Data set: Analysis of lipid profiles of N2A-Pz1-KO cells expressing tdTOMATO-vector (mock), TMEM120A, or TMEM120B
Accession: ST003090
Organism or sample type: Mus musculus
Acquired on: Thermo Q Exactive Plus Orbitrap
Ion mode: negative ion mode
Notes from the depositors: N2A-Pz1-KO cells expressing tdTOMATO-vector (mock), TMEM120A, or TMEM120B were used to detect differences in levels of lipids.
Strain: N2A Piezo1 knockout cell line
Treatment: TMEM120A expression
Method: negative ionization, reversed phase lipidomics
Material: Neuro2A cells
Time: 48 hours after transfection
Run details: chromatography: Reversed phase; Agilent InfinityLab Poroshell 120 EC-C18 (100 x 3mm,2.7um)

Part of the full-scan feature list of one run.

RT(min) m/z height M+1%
10.98 573.2419 5.1e4 -
10.98 491.2386 1.5e5 -
10.98 346.2451 1.2e5 -
10.98 465.3222 6.7e4 -
10.98 864.5248 4.7e4 -
10.99 217.0346 3.4e5 -
10.99 339.2326 8.6e4 -
10.99 252.9979 6.5e4 -
11.00 279.0843 2.6e5 -
11.00 431.2644 1.0e5 -
11.00 412.2101 1.0e5 -
11.00 255.2241 9.8e4 -
11.00 669.5666 7.9e4 -
11.00 391.2459 7.3e4 -
11.00 449.2692 6.8e4 -
11.00 766.5261 6.0e4 -
11.01 349.1702 2.2e5 -
11.01 533.4569 1.5e5 31
11.01 477.3430 6.2e4 -
11.01 398.2764 5.5e4 -
11.01 355.2486 4.8e4 -
11.02 389.2501 8.6e4 -
11.02 411.2625 8.4e4 -
11.03 580.3616 3.6e5 46
11.03 631.4730 2.1e5 61
11.03 388.2102 1.7e5 -
11.03 423.2205 1.6e5 -
11.03 711.4589 1.4e5 -
11.03 435.2524 1.4e5 -
11.03 688.4626 1.1e5 -
11.03 521.4569 8.3e4 -
11.03 453.3004 8.2e4 -
11.03 467.2275 7.1e4 -
11.03 387.2530 6.3e4 -
11.03 479.3737 5.9e4 -
11.04 467.2384 3.2e5 -
11.04 434.2606 2.6e5 -
11.04 443.2275 2.0e5 -
11.04 363.2093 2.0e5 -
11.04 283.2429 1.2e5 -
